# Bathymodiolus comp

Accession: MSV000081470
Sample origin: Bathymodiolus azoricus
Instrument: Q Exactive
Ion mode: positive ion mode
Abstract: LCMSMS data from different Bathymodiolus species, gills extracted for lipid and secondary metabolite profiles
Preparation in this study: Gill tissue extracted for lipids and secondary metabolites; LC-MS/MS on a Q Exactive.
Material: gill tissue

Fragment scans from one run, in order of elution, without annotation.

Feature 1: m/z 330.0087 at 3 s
[
(98.9846, 999),
(100.9888, 12),
(116.9947, 18),
(174.9921, 73),
(176.9890, 43),
(258.8767, 31),
(268.2633, 374),
(269.2664, 79),
(284.8559, 12),
(301.8698, 10),
(302.8674, 34)
]

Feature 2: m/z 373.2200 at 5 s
[
(73.0475, 86),
(75.0440, 14),
(91.0578, 316),
(92.0568, 12),
(92.0618, 9),
(93.0547, 68),
(217.0223, 9),
(264.8813, 11),
(270.9762, 31),
(285.0096, 57),
(286.0105, 46),
(287.0067, 165),
(288.0074, 11),
(301.0587, 12),
(305.0176, 36),
(313.1987, 13),
(357.0679, 35),
(373.2196, 999)
]

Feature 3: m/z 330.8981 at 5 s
[
(98.9845, 999),
(100.9888, 18),
(116.9950, 23),
(174.9922, 52),
(176.9890, 81),
(240.8668, 15),
(258.8770, 102),
(268.2635, 17),
(269.2666, 144),
(270.2693, 14),
(284.8558, 35),
(302.8669, 105)
]

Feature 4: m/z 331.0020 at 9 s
[
(98.9846, 999),
(100.9888, 26),
(116.9949, 21),
(174.9921, 47),
(176.9890, 78),
(240.8655, 17),
(258.8769, 91),
(268.2638, 18),
(269.2668, 120),
(270.2686, 13),
(284.8562, 33),
(302.8667, 108)
]

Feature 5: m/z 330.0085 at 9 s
[
(98.9845, 999),
(100.9886, 13),
(116.9951, 18),
(174.9922, 67),
(176.9890, 49),
(229.1043, 13),
(257.8804, 16),
(258.8768, 33),
(268.2633, 446),
(269.2667, 94),
(284.8554, 14),
(301.8705, 18),
(302.8670, 45)
]

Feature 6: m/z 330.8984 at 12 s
[
(98.9845, 999),
(100.9887, 19),
(116.9948, 19),
(174.9920, 48),
(176.9890, 78),
(240.8661, 14),
(258.8768, 92),
(268.2635, 24),
(269.2665, 141),
(270.2693, 11),
(284.8560, 29),
(302.8666, 99)
]

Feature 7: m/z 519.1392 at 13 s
[
(66.0365, 29),
(73.0473, 63),
(91.0578, 396),
(137.8168, 33),
(149.0444, 212),
(167.0556, 494),
(225.0431, 38),
(227.8256, 26),
(239.0958, 56),
(261.1971, 27),
(269.1817, 32),
(281.0518, 144),
(299.0613, 999),
(300.0624, 125),
(344.9759, 299),
(359.0288, 167),
(414.3022, 31),
(415.0403, 43)
]

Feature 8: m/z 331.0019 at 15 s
[
(98.9846, 999),
(100.9886, 19),
(116.9949, 27),
(174.9921, 47),
(176.9889, 79),
(240.8662, 13),
(258.8770, 82),
(268.2635, 16),
(269.2664, 133),
(270.2693, 13),
(284.8572, 28),
(302.8667, 107)
]

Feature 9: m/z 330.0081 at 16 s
[
(98.9845, 999),
(100.9886, 13),
(116.9949, 21),
(174.9921, 70),
(176.9890, 48),
(229.1045, 11),
(258.8766, 27),
(268.2633, 383),
(269.2666, 80),
(301.8697, 11),
(302.8668, 37)
]

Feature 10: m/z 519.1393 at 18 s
[
(73.0474, 61),
(80.8744, 30),
(91.0578, 282),
(98.9096, 25),
(149.0450, 131),
(167.0553, 378),
(225.0444, 40),
(239.0951, 110),
(281.0510, 121),
(299.0613, 999),
(300.0620, 58),
(344.9747, 228),
(359.0308, 119),
(415.0349, 38),
(428.4590, 29)
]

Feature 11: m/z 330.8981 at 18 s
[
(98.9845, 999),
(100.9888, 21),
(116.9950, 19),
(174.9923, 48),
(176.9892, 83),
(240.8659, 14),
(258.8770, 94),
(268.2628, 22),
(269.2666, 133),
(270.2695, 12),
(284.8557, 33),
(302.8669, 101)
]

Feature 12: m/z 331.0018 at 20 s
[
(98.9846, 999),
(100.9888, 19),
(116.9950, 19),
(174.9921, 43),
(176.9891, 78),
(240.8665, 13),
(258.8769, 99),
(268.2633, 18),
(269.2666, 134),
(270.2702, 15),
(284.8562, 33),
(302.8668, 129)
]

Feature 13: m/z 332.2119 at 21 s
[
(67.0777, 46),
(98.9846, 999),
(100.9887, 43),
(176.9886, 83),
(210.0564, 32),
(242.8648, 20),
(259.8779, 67),
(260.8746, 224),
(261.8561, 38),
(270.2694, 66),
(285.8553, 16),
(286.8533, 65),
(303.8673, 85),
(304.8644, 304),
(320.8717, 36),
(332.2126, 958)
]

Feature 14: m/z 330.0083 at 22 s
[
(98.9845, 999),
(100.9886, 11),
(116.9948, 16),
(174.9921, 62),
(176.9891, 47),
(229.1050, 17),
(257.8803, 13),
(258.8776, 34),
(268.2632, 423),
(269.2666, 90),
(301.8697, 11),
(302.8669, 39)
]

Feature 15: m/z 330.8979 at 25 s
[
(98.9846, 999),
(100.9888, 25),
(116.9950, 23),
(174.9921, 51),
(176.9890, 74),
(240.8661, 12),
(258.8772, 96),
(268.2627, 20),
(269.2667, 141),
(270.2699, 14),
(284.8560, 29),
(301.8698, 10),
(302.8668, 115)
]

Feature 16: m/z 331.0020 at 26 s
[
(98.9846, 999),
(100.9887, 24),
(116.9949, 24),
(174.9920, 45),
(176.9891, 81),
(240.8669, 15),
(258.8771, 93),
(268.2634, 20),
(269.2667, 135),
(270.2693, 12),
(284.8558, 30),
(302.8669, 106)
]

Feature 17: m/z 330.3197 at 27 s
[
(98.9845, 999),
(100.9887, 21),
(116.9949, 19),
(174.9920, 55),
(175.9958, 12),
(176.9890, 79),
(240.8663, 16),
(257.8801, 18),
(258.8769, 93),
(259.8588, 14),
(268.2634, 276),
(269.2667, 165),
(284.8564, 31),
(301.8704, 23),
(302.8668, 109)
]

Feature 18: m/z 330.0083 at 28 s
[
(98.9845, 999),
(100.9887, 12),
(116.9949, 18),
(174.9921, 70),
(176.9891, 55),
(229.1049, 12),
(258.8773, 34),
(268.2633, 411),
(269.2666, 95),
(301.8701, 12),
(302.8665, 42)
]

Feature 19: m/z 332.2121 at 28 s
[
(98.9845, 999),
(100.9886, 34),
(176.9894, 65),
(242.8645, 20),
(259.8789, 75),
(260.8750, 225),
(261.8569, 39),
(263.8721, 18),
(270.2704, 72),
(285.8555, 18),
(286.8538, 76),
(303.8654, 103),
(304.8640, 278),
(320.8703, 38),
(332.2123, 896)
]

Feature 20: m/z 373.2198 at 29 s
[
(73.0473, 39),
(75.0266, 6),
(75.0442, 6),
(77.9656, 6),
(90.9771, 8),
(91.0578, 202),
(92.0570, 9),
(93.0544, 43),
(164.7998, 6),
(264.8786, 7),
(270.9753, 23),
(285.0080, 45),
(286.0097, 30),
(287.0067, 101),
(301.0610, 8),
(305.0195, 10),
(357.0668, 29),
(373.2195, 999)
]

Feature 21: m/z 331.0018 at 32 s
[
(98.9845, 999),
(100.9888, 24),
(116.9949, 21),
(174.9921, 49),
(176.9890, 80),
(240.8658, 13),
(258.8770, 75),
(268.2630, 18),
(269.2666, 126),
(270.2690, 16),
(284.8568, 29),
(302.8665, 90)
]

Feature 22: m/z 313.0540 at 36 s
[
(80.9484, 551),
(82.0269, 118),
(82.9454, 331),
(120.0033, 654),
(140.0681, 999),
(169.9857, 553),
(181.0095, 559),
(199.0199, 223),
(207.0279, 343),
(209.0248, 109),
(213.0355, 113),
(214.0860, 93),
(225.0380, 699),
(226.0396, 114),
(227.0337, 167),
(255.0472, 92),
(289.9612, 347),
(313.0508, 186)
]

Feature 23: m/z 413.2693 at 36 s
[
(80.9484, 253),
(82.9454, 107),
(96.9221, 158),
(104.1073, 56),
(112.8959, 144),
(120.0033, 89),
(140.0681, 606),
(141.0718, 60),
(156.0421, 115),
(169.9857, 999),
(171.0052, 58),
(185.9599, 126),
(189.0158, 89),
(295.1087, 56),
(296.1108, 78),
(301.1407, 231),
(309.0037, 52),
(413.2657, 319)
]

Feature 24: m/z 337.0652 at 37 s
[
(80.9484, 486),
(82.9454, 142),
(96.9222, 999),
(104.1073, 130),
(114.8934, 108),
(120.0033, 132),
(140.0682, 265),
(156.0420, 161),
(164.9206, 167),
(165.9962, 106),
(169.9857, 360),
(185.9606, 88),
(191.0402, 148),
(205.0206, 165),
(221.0181, 133),
(223.0313, 287),
(225.0387, 125),
(280.0924, 166)
]

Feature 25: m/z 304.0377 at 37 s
[
(80.9484, 494),
(82.9454, 233),
(96.9221, 90),
(112.8960, 145),
(120.0034, 683),
(140.0681, 999),
(156.0420, 569),
(169.9857, 147),
(185.9600, 684),
(186.0607, 76),
(187.9568, 108),
(204.0717, 92),
(220.9813, 455),
(221.9826, 108),
(234.0130, 117),
(245.0050, 173),
(262.0079, 230),
(263.0126, 146)
]

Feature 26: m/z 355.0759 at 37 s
[
(80.9484, 113),
(82.9454, 103),
(96.9221, 127),
(98.9194, 47),
(104.1072, 42),
(112.8960, 229),
(114.8932, 87),
(120.0034, 128),
(140.0681, 999),
(141.0716, 45),
(150.0137, 56),
(156.0421, 144),
(169.9857, 820),
(170.0422, 89),
(171.9808, 55),
(180.8944, 65),
(185.9599, 181),
(207.9979, 81)
]

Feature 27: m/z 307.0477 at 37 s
[
(80.9484, 340),
(82.9455, 297),
(96.9222, 636),
(112.8960, 438),
(114.8932, 146),
(120.0033, 290),
(134.0189, 204),
(140.0681, 819),
(141.0716, 86),
(156.0421, 270),
(160.0349, 139),
(164.9207, 105),
(169.9858, 284),
(174.0386, 999),
(175.0017, 546),
(180.8945, 240),
(191.0403, 227),
(307.0439, 200)
]

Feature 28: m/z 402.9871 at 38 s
[
(74.0970, 19),
(80.9484, 55),
(82.9455, 25),
(96.9221, 65),
(98.9194, 27),
(112.8959, 120),
(114.8933, 32),
(120.0032, 31),
(140.0681, 999),
(141.0716, 33),
(156.0420, 76),
(169.9857, 331),
(171.9803, 12),
(180.8943, 19),
(185.9598, 23),
(214.0053, 12),
(229.9002, 15),
(229.9796, 15)
]

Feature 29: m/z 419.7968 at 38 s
[
(80.9484, 156),
(82.9454, 45),
(96.9222, 159),
(98.9194, 72),
(112.8960, 173),
(114.8932, 49),
(120.0034, 211),
(140.0681, 897),
(156.0421, 999),
(157.0457, 57),
(169.9857, 438),
(185.9599, 843),
(187.9569, 78),
(214.0061, 65),
(294.9874, 46),
(302.9635, 107),
(303.1399, 83),
(361.0024, 102)
]

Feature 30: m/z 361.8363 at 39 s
[
(80.9484, 180),
(82.9454, 52),
(96.9222, 114),
(98.9194, 64),
(112.8960, 97),
(120.0034, 260),
(140.0681, 873),
(141.0716, 44),
(156.0420, 747),
(157.0457, 48),
(169.9857, 322),
(185.9599, 999),
(187.9569, 117),
(214.0061, 234),
(229.9797, 30),
(293.1118, 28),
(302.9639, 51),
(303.1401, 47)
]

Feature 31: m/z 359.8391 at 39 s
[
(80.9484, 153),
(82.9454, 26),
(96.9222, 170),
(98.9193, 30),
(112.8959, 65),
(114.8934, 31),
(120.0034, 69),
(140.0681, 390),
(156.0420, 295),
(164.9205, 29),
(169.9857, 234),
(176.0655, 35),
(185.9598, 999),
(186.0612, 55),
(204.0716, 58),
(214.0060, 84),
(302.9624, 26),
(318.0517, 51)
]

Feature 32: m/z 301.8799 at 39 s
[
(80.9484, 325),
(82.9454, 33),
(96.9222, 156),
(112.8960, 80),
(120.0034, 134),
(140.0682, 636),
(156.0421, 334),
(169.9858, 186),
(176.0656, 32),
(185.9601, 999),
(200.9724, 31),
(218.9836, 273),
(219.9847, 110),
(220.9812, 51),
(232.0152, 72),
(240.2321, 178),
(260.0099, 136),
(261.0106, 69)
]

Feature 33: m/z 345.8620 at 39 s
[
(74.0971, 20),
(80.9484, 53),
(82.9455, 21),
(96.9222, 50),
(98.9193, 16),
(112.8960, 42),
(114.8933, 20),
(120.0034, 16),
(140.0681, 999),
(141.0717, 63),
(156.0421, 135),
(169.9858, 733),
(170.9890, 21),
(171.9810, 34),
(214.0062, 30),
(227.9429, 20),
(229.9798, 30),
(287.9381, 17)
]

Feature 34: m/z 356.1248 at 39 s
[
(80.9484, 152),
(82.9455, 71),
(96.9222, 265),
(112.8960, 477),
(114.8934, 241),
(120.0034, 498),
(140.0681, 942),
(141.0720, 110),
(156.0421, 870),
(164.9205, 188),
(169.9858, 999),
(170.0422, 384),
(171.9806, 64),
(180.8944, 298),
(181.0734, 80),
(185.9595, 63),
(201.9340, 66),
(356.1206, 214)
]

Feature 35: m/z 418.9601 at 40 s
[
(80.9484, 103),
(96.9222, 109),
(98.9194, 50),
(112.8960, 128),
(114.8934, 37),
(118.0864, 47),
(120.0034, 110),
(140.0681, 598),
(156.0420, 999),
(157.0458, 33),
(169.9857, 230),
(185.9599, 512),
(187.9568, 45),
(214.0061, 52),
(240.2322, 75),
(302.9636, 91),
(303.1398, 49),
(361.0020, 91)
]

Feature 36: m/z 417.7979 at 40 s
[
(80.9484, 146),
(96.9222, 246),
(98.9194, 61),
(112.8960, 148),
(114.8934, 67),
(118.0866, 61),
(120.0034, 77),
(140.0681, 578),
(156.0421, 585),
(164.9203, 40),
(169.9858, 276),
(180.8946, 37),
(185.9599, 999),
(240.2319, 92),
(301.2845, 37),
(302.9639, 47),
(303.1397, 129),
(361.0023, 39)
]

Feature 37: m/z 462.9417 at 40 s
[
(74.0970, 25),
(80.9484, 28),
(96.9222, 83),
(98.9193, 21),
(112.8959, 124),
(114.8933, 45),
(120.0032, 23),
(140.0681, 999),
(141.0717, 58),
(156.0420, 309),
(157.0458, 15),
(158.0399, 17),
(169.9857, 323),
(185.9599, 37),
(257.1470, 37),
(287.8991, 15),
(287.9378, 18),
(316.9817, 32)
]

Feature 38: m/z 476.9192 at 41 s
[
(80.9484, 67),
(96.9222, 108),
(98.9193, 45),
(112.8960, 137),
(114.8933, 55),
(120.0034, 62),
(135.9773, 32),
(140.0682, 701),
(156.0421, 999),
(157.0458, 39),
(169.9858, 202),
(180.8943, 38),
(185.9599, 646),
(187.9568, 49),
(214.0059, 43),
(243.9184, 42),
(302.9636, 87),
(361.0022, 80)
]

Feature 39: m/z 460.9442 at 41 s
[
(74.0970, 26),
(80.9484, 35),
(96.9221, 56),
(98.9193, 29),
(112.8959, 95),
(114.8933, 26),
(120.0033, 31),
(135.9771, 22),
(140.0681, 999),
(141.0717, 35),
(156.0421, 223),
(169.9857, 314),
(180.8945, 23),
(185.9597, 56),
(196.8681, 37),
(227.9441, 28),
(257.1469, 22),
(285.9033, 29)
]

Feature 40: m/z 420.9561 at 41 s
[
(80.9483, 100),
(96.9221, 118),
(98.9193, 52),
(112.8959, 194),
(114.8934, 58),
(120.0033, 156),
(140.0681, 833),
(141.0717, 52),
(156.0420, 999),
(157.0456, 70),
(158.0399, 97),
(169.9857, 360),
(185.9598, 376),
(187.9567, 76),
(302.9634, 69),
(303.1396, 51),
(304.9612, 60),
(361.0028, 42)
]

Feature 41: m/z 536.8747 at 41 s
[
(80.9483, 34),
(96.9222, 59),
(98.9194, 29),
(112.8960, 132),
(114.8933, 51),
(120.0034, 44),
(140.0681, 893),
(141.0717, 47),
(156.0420, 999),
(157.0458, 50),
(158.0400, 62),
(169.9857, 157),
(185.9598, 336),
(187.9566, 41),
(257.1470, 40),
(302.9639, 53),
(316.9823, 30),
(361.0025, 51)
]

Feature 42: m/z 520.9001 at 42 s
[
(74.0970, 21),
(80.9482, 18),
(96.9222, 66),
(98.9194, 17),
(112.8960, 116),
(114.8933, 41),
(120.0032, 17),
(135.9770, 17),
(140.0681, 999),
(141.0716, 49),
(156.0420, 297),
(158.0399, 20),
(169.9857, 203),
(185.9598, 58),
(201.9338, 19),
(257.1469, 44),
(287.8992, 19),
(316.9820, 48)
]

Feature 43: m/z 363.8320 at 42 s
[
(80.9484, 206),
(82.9454, 114),
(96.9222, 169),
(98.9194, 103),
(112.8960, 234),
(114.8934, 80),
(120.0034, 448),
(140.0681, 999),
(141.0719, 83),
(156.0421, 783),
(157.0459, 56),
(158.0399, 131),
(169.9857, 530),
(180.8945, 64),
(185.9599, 961),
(187.9569, 329),
(303.1398, 53),
(304.9610, 52)
]

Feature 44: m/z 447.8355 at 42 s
[
(80.9484, 131),
(96.9222, 190),
(98.9194, 92),
(112.8959, 75),
(120.0034, 52),
(135.9770, 59),
(140.0681, 999),
(156.0420, 786),
(157.0458, 44),
(158.0400, 60),
(169.9857, 257),
(180.8943, 45),
(185.9598, 529),
(213.9258, 57),
(257.1470, 76),
(271.9653, 41),
(316.9818, 41),
(332.9556, 63)
]

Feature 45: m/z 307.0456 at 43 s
[
(80.9484, 265),
(82.9454, 263),
(96.9222, 580),
(112.8960, 544),
(114.8932, 211),
(120.0034, 197),
(134.0188, 294),
(140.0681, 999),
(156.0420, 374),
(160.0349, 198),
(164.9204, 179),
(169.9857, 197),
(174.0386, 767),
(175.0016, 341),
(180.8944, 588),
(187.9572, 87),
(191.0403, 337),
(307.0446, 104)
]

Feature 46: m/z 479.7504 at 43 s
[
(80.9484, 69),
(96.9222, 121),
(98.9194, 48),
(112.8960, 195),
(114.8933, 75),
(120.0034, 125),
(140.0681, 907),
(141.0716, 57),
(156.0421, 991),
(157.0458, 54),
(158.0399, 78),
(169.9857, 388),
(185.9598, 999),
(187.9568, 110),
(201.9340, 59),
(302.9642, 67),
(304.9616, 50),
(332.9552, 37)
]

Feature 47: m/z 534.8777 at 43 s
[
(80.9484, 39),
(96.9222, 92),
(98.9192, 35),
(112.8960, 131),
(114.8933, 59),
(120.0033, 46),
(135.9771, 47),
(140.0681, 791),
(156.0421, 999),
(157.0458, 43),
(158.0400, 36),
(169.9857, 153),
(180.8944, 48),
(185.9598, 449),
(201.9339, 60),
(302.9637, 43),
(327.8909, 38),
(361.0017, 66)
]

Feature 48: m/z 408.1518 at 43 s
[
(74.0970, 26),
(80.9483, 52),
(96.9221, 114),
(98.9193, 56),
(112.8959, 52),
(114.8933, 42),
(120.0033, 34),
(135.9771, 30),
(140.0681, 999),
(141.0717, 46),
(156.0420, 196),
(164.9204, 32),
(169.9857, 106),
(185.9598, 90),
(201.9338, 57),
(203.9314, 22),
(231.8969, 17),
(293.1109, 19)
]

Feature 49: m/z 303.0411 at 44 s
[
(59.0611, 29),
(80.9484, 324),
(82.9454, 62),
(96.9222, 57),
(98.9194, 57),
(112.8960, 117),
(120.0034, 338),
(140.0681, 729),
(141.0717, 35),
(156.0420, 999),
(169.9857, 95),
(185.9600, 485),
(186.0608, 53),
(186.9629, 29),
(187.9569, 85),
(204.0717, 56),
(220.9812, 44),
(245.0045, 44)
]

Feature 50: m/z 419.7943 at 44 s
[
(80.9484, 59),
(96.9222, 97),
(98.9193, 41),
(112.8960, 98),
(114.8932, 27),
(120.0033, 127),
(140.0681, 693),
(156.0421, 999),
(157.0458, 63),
(158.0397, 31),
(169.9858, 311),
(185.9599, 559),
(187.9568, 53),
(214.0059, 37),
(257.1475, 26),
(302.9638, 53),
(303.1398, 44),
(361.0027, 57)
]

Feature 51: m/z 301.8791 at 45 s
[
(59.0614, 35),
(80.9487, 184),
(96.9225, 168),
(98.9198, 24),
(112.8964, 67),
(120.0038, 141),
(140.0687, 542),
(156.0426, 602),
(164.9211, 28),
(169.9864, 254),
(176.0663, 56),
(185.9607, 999),
(218.9844, 56),
(219.9852, 20),
(240.2329, 262),
(241.2363, 37),
(244.0799, 29),
(260.0104, 27)
]

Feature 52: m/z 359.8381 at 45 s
[
(80.9487, 63),
(96.9226, 161),
(98.9198, 24),
(112.8964, 46),
(114.8939, 23),
(120.0039, 67),
(135.9777, 32),
(140.0687, 341),
(153.9913, 17),
(156.0427, 497),
(164.9213, 30),
(169.9864, 246),
(176.0662, 37),
(185.9606, 999),
(191.0407, 22),
(191.0774, 18),
(214.0070, 104),
(302.9650, 18)
]

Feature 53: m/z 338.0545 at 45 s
[
(80.9487, 136),
(96.9225, 336),
(104.1077, 201),
(112.8964, 78),
(114.8937, 81),
(134.0194, 115),
(140.0687, 703),
(156.0427, 277),
(164.9211, 144),
(169.9864, 364),
(175.1196, 270),
(185.9606, 136),
(191.0411, 595),
(191.0773, 999),
(192.0250, 216),
(219.0836, 128),
(221.0192, 310),
(280.0928, 339)
]

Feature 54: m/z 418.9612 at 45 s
[
(96.9225, 43),
(112.8964, 37),
(118.0869, 172),
(120.0038, 60),
(135.9775, 27),
(140.0686, 594),
(156.0426, 999),
(157.0464, 31),
(169.9864, 196),
(185.9605, 217),
(214.0069, 38),
(219.0834, 44),
(235.0576, 59),
(240.2329, 279),
(241.2363, 40),
(301.2858, 99),
(302.9648, 31),
(361.0038, 81)
]

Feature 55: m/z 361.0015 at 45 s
[
(74.0973, 18),
(80.9486, 40),
(96.9226, 36),
(112.8964, 26),
(118.0869, 29),
(120.0038, 85),
(140.0686, 547),
(156.0426, 999),
(157.0462, 25),
(164.9209, 28),
(169.9864, 173),
(185.9605, 317),
(187.9575, 28),
(214.0069, 269),
(293.1120, 18),
(302.9647, 23),
(303.1403, 32),
(361.0040, 44)
]

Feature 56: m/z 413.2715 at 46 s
[
(112.8965, 42),
(118.0868, 24),
(120.0038, 87),
(140.0686, 999),
(141.0722, 93),
(150.0141, 55),
(156.0426, 220),
(169.9864, 339),
(180.8950, 25),
(185.9606, 110),
(189.0163, 30),
(191.0772, 41),
(207.0147, 25),
(207.0511, 40),
(219.0833, 62),
(235.0572, 28),
(301.1416, 82),
(413.2674, 113)
]

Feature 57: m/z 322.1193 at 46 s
[
(60.0566, 41),
(80.9487, 114),
(114.8937, 32),
(118.0868, 93),
(120.0038, 45),
(135.9776, 69),
(140.0686, 529),
(156.0426, 61),
(169.9865, 114),
(175.1196, 999),
(176.0664, 126),
(179.0910, 30),
(185.9606, 98),
(191.0774, 64),
(197.1016, 47),
(207.0515, 65),
(262.0714, 64),
(263.0886, 30)
]

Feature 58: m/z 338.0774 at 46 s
[
(96.9225, 49),
(104.1077, 98),
(134.0193, 54),
(140.0687, 472),
(141.0723, 46),
(156.0426, 125),
(164.0301, 36),
(164.9211, 43),
(169.9864, 330),
(175.1196, 410),
(185.9605, 63),
(191.0411, 532),
(191.0773, 999),
(192.0250, 265),
(219.0836, 91),
(221.0192, 143),
(279.0866, 71),
(280.0929, 165)
]

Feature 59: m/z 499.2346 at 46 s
[
(112.8964, 31),
(120.0038, 65),
(135.9775, 31),
(140.0686, 999),
(141.0725, 43),
(156.0426, 474),
(158.0407, 37),
(169.9865, 129),
(176.0659, 27),
(185.9604, 87),
(191.0772, 29),
(201.9344, 30),
(219.0835, 93),
(235.0577, 94),
(257.1480, 53),
(267.0006, 28),
(294.1035, 27),
(382.1499, 97)
]

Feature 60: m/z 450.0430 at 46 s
[
(59.0614, 101),
(74.0974, 25),
(112.8962, 26),
(118.0870, 23),
(120.0038, 53),
(140.0686, 886),
(141.0723, 45),
(156.0426, 999),
(157.0465, 31),
(169.9864, 194),
(185.9605, 245),
(187.9575, 34),
(201.9344, 37),
(219.0835, 45),
(235.0574, 21),
(257.1479, 52),
(332.1683, 38),
(332.9567, 24)
]
